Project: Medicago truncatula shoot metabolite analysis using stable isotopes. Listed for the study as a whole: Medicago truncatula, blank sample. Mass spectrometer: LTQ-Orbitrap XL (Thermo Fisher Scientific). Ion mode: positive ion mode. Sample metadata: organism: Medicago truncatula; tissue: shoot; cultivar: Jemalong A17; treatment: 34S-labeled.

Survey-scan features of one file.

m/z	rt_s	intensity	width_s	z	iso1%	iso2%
361.140	864	1.5e5	8	-	-	-
457.132	864	1.0e5	12	1	24	-
452.177	866	4.0e5	12	1	21	-
219.098	866	1.0e5	8	-	-	-
325.089	868	1.1e5	10	1	17	-
305.077	870	2.1e5	12	1	20	-
269.125	870	1.7e5	10	1	15	-
390.176	875	1.1e5	10	1	15	-
120.081	877	2.5e5	6	-	-	-
588.217	877	2.4e5	12	1	28	-
348.148	877	1.3e5	10	1	18	-
133.061	880	6.8e5	57	-	-	-
195.088	880	5.0e5	69	-	-	-
313.090	880	2.6e5	11	-	-	-
470.187	880	1.2e5	10	-	-	-
456.187	882	3.8e5	7	1	26	-
289.092	882	2.3e5	9	1	12	-
167.083	882	2.1e5	7	-	-	-
219.070	882	1.2e5	9	-	-	-
342.116	882	1.1e5	16	-	-	-
416.213	884	6.9e5	11	1	15	-
331.166	884	5.2e5	9	-	-	-
421.168	884	5.2e5	7	1	15	-
149.060	884	4.8e5	9	-	-	-
462.234	884	4.4e5	9	1	26	-
103.054	884	2.6e5	9	-	-	-
534.192	884	2.4e5	9	1	36	-
556.364	884	2.2e5	9	1	46	-
131.049	884	2.2e5	9	-	-	-
410.193	884	1.8e5	9	1	18	-
494.186	884	1.6e5	7	-	-	-
369.112	884	1.4e5	9	-	-	-
578.281	884	1.4e5	7	-	-	-
325.113	884	1.2e5	9	-	-	-
148.076	884	1.2e5	9	-	-	-
492.189	884	1.0e5	9	-	-	-
166.079	886	6.4e5	7	-	-	-
166.094	886	6.0e5	7	-	-	-
166.092	886	4.2e5	7	-	-	-
167.084	886	3.5e5	7	-	-	-
166.090	886	3.3e5	9	-	-	-
166.076	886	2.9e5	9	-	-	-
166.081	886	2.8e5	9	-	-	-
250.039	886	2.5e5	11	1	11	-
166.075	886	2.4e5	9	-	-	-
166.095	886	2.4e5	10	-	-	-
166.073	886	2.2e5	9	-	-	-
345.070	886	2.2e5	12	1	11	-
166.110	886	2.0e5	7	-	-	-
166.104	886	1.9e5	7	-	-	-
485.214	886	1.8e5	9	1	27	-
490.265	886	1.7e5	7	-	-	-
546.182	886	1.1e5	10	-	-	-
520.229	888	3.3e5	8	1	24	-
454.171	888	2.5e5	10	1	26	-
547.250	888	2.5e5	7	1	20	-
498.129	888	1.7e5	10	1	21	-
166.102	888	1.2e5	14	-	-	-
382.171	889	5.6e5	8	1	19	-
311.074	889	2.8e5	16	-	-	-
404.153	889	2.3e5	8	-	-	-
203.139	889	1.3e5	18	-	-	-
220.118	889	1.1e5	8	-	-	-
187.542	891	5.7e5	10	2	13	-
231.050	891	5.3e5	10	1	10	-
277.092	891	5.2e5	8	1	11	-
127.039	891	3.4e5	10	1	7	-
611.180	891	3.0e5	7	1	24	-
606.224	891	3.0e5	7	1	21	-
340.160	891	2.6e5	7	-	-	-
377.132	891	2.1e5	8	1	19	-
314.076	891	1.9e5	7	2	29	-
176.034	891	1.8e5	10	-	-	-
379.055	891	1.7e5	12	-	-	-
334.150	891	1.5e5	8	-	-	-
627.145	891	1.3e5	8	-	-	-
333.049	891	1.3e5	10	-	-	-
333.058	891	1.3e5	12	-	-	-
398.130	891	1.2e5	8	-	-	-
306.118	891	1.2e5	7	-	-	-
295.129	891	1.2e5	8	-	-	-
314.181	893	2.4e5	20	1	12	-
342.212	893	2.0e5	10	1	17	-
298.150	893	1.2e5	18	-	-	-
297.154	893	1.1e5	22	1	18	-
171.149	896	4.5e5	52	-	-	-
233.150	896	4.2e5	9	-	-	-
230.139	896	2.7e5	7	1	10	-
398.202	898	2.5e5	9	1	18	-
403.158	898	1.0e5	9	1	16	-
507.184	900	6.0e5	11	1	24	2
219.134	900	5.3e5	8	1	9	-
222.074	900	2.7e5	9	1	9	-
195.123	900	2.2e5	11	1	11	-
392.101	900	1.7e5	10	-	-	-
240.181	900	1.5e5	11	-	-	-
469.193	900	1.3e5	9	-	-	-
209.092	900	1.2e5	9	-	-	-
160.550	900	1.2e5	9	-	-	-
386.166	900	1.1e5	9	1	19	-
217.105	900	1.1e5	11	-	-	-
237.087	902	2.0e5	10	-	-	-
371.316	902	1.5e5	1776	-	-	-
346.133	904	2.8e5	10	1	13	-
351.089	904	2.0e5	10	1	12	-
344.137	904	1.6e5	10	1	13	-
349.093	904	1.1e5	10	-	-	-
392.192	904	1.1e5	10	-	-	-
318.081	904	1.1e5	10	-	-	-
384.115	906	5.6e5	10	1	16	-
320.109	908	4.7e5	11	1	11	-
167.013	908	4.5e5	58	-	-	-
125.986	908	3.5e5	58	1	4	-
126.055	908	2.2e5	10	-	-	-
246.145	908	2.1e5	10	-	-	-
125.107	908	1.0e5	49	-	-	-
363.141	909	3.0e5	9	1	19	-
377.132	911	5.5e5	9	1	16	-
337.140	911	2.1e5	9	-	-	-
342.176	911	2.1e5	9	1	12	-
217.565	911	1.1e5	9	2	23	-
400.218	913	3.9e5	7	1	16	-
227.103	913	3.6e5	11	1	12	-
377.142	913	3.6e5	9	1	16	-
372.187	913	1.5e5	9	1	15	-
133.061	915	5.5e5	14	-	-	-
156.066	915	4.6e5	7	1	8	2
260.161	915	2.1e5	10	1	16	6
335.145	916	7.1e5	10	1	14	-
461.211	916	7.0e5	7	1	19	-
340.100	916	6.2e5	10	1	15	-
307.093	916	4.2e5	16	1	14	-
199.050	916	2.7e5	9	2	17	-
150.049	916	2.2e5	9	-	-	-
265.176	916	1.6e5	9	1	13	-
159.055	916	1.6e5	9	2	11	-
223.108	916	1.4e5	9	-	-	-
288.092	916	1.2e5	7	-	-	-
187.542	916	1.1e5	10	-	-	-
559.211	916	1.0e5	9	-	-	-
301.055	918	3.2e5	14	1	12	-
336.093	918	2.5e5	14	1	23	-
341.048	918	1.5e5	14	1	16	-
458.140	918	1.3e5	10	1	23	-
339.129	922	2.3e5	10	1	14	-
321.118	922	1.9e5	10	1	15	-
432.187	922	1.9e5	7	1	18	-
361.111	922	1.9e5	10	1	15	-
240.050	923	1.1e5	10	-	-	-
133.061	925	5.8e5	9	-	-	-
331.103	925	1.5e5	11	1	15	-
272.208	925	1.2e5	9	-	-	-
298.150	927	2.5e5	9	1	12	-
471.111	927	1.8e5	9	1	19	-
303.106	927	1.2e5	12	1	14	-
138.055	927	1.2e5	33	-	-	-
281.123	927	1.1e5	9	-	-	-
233.150	929	4.6e5	9	1	10	-
102.055	929	2.8e5	239	-	-	-
184.003	929	1.3e5	43	-	-	-
133.061	931	5.8e5	19	-	-	-
203.139	931	3.9e5	8	-	-	-
189.123	931	2.6e5	9	-	-	-
220.082	931	1.4e5	9	1	11	-
1013.947	931	1.2e5	9	2	136	-
391.135	931	1.0e5	8	-	-	-
363.163	932	1.5e5	9	-	-	-
318.081	932	1.5e5	9	1	10	-
326.145	932	1.2e5	9	1	12	-
158.557	934	4.2e5	6	2	15	-
746.235	934	2.8e5	11	1	29	8
254.160	936	5.4e5	10	1	10	-
179.070	936	5.2e5	12	2	16	-
163.060	936	5.0e5	12	1	7	-
495.242	936	4.4e5	8	1	18	-
321.086	936	4.1e5	12	1	12	-
167.562	936	4.0e5	12	2	15	-
237.133	936	3.7e5	8	1	10	-
557.212	936	3.4e5	8	1	26	-
318.155	936	3.1e5	10	1	16	-
219.123	936	2.9e5	10	1	13	-
139.531	936	2.1e5	12	-	-	-
526.171	936	1.9e5	8	1	20	-
130.526	936	1.9e5	12	-	-	-
289.126	936	1.9e5	10	-	-	-
574.202	936	1.6e5	8	-	-	-
497.218	936	1.5e5	8	-	-	-
517.224	936	1.2e5	8	-	-	-
267.144	936	1.1e5	10	-	-	-
338.076	936	1.1e5	14	1	13	-
219.018	936	1.1e5	21	-	-	-
327.103	936	1.0e5	12	-	-	-
355.100	938	1.3e5	8	-	-	-
158.081	940	4.5e5	6	-	-	-
356.155	940	3.6e5	12	1	14	-
321.118	940	2.1e5	10	-	-	-
361.111	940	2.1e5	10	1	12	-
339.129	940	1.4e5	12	1	14	-
303.108	940	1.3e5	10	-	-	-
133.061	944	5.8e5	15	-	-	-
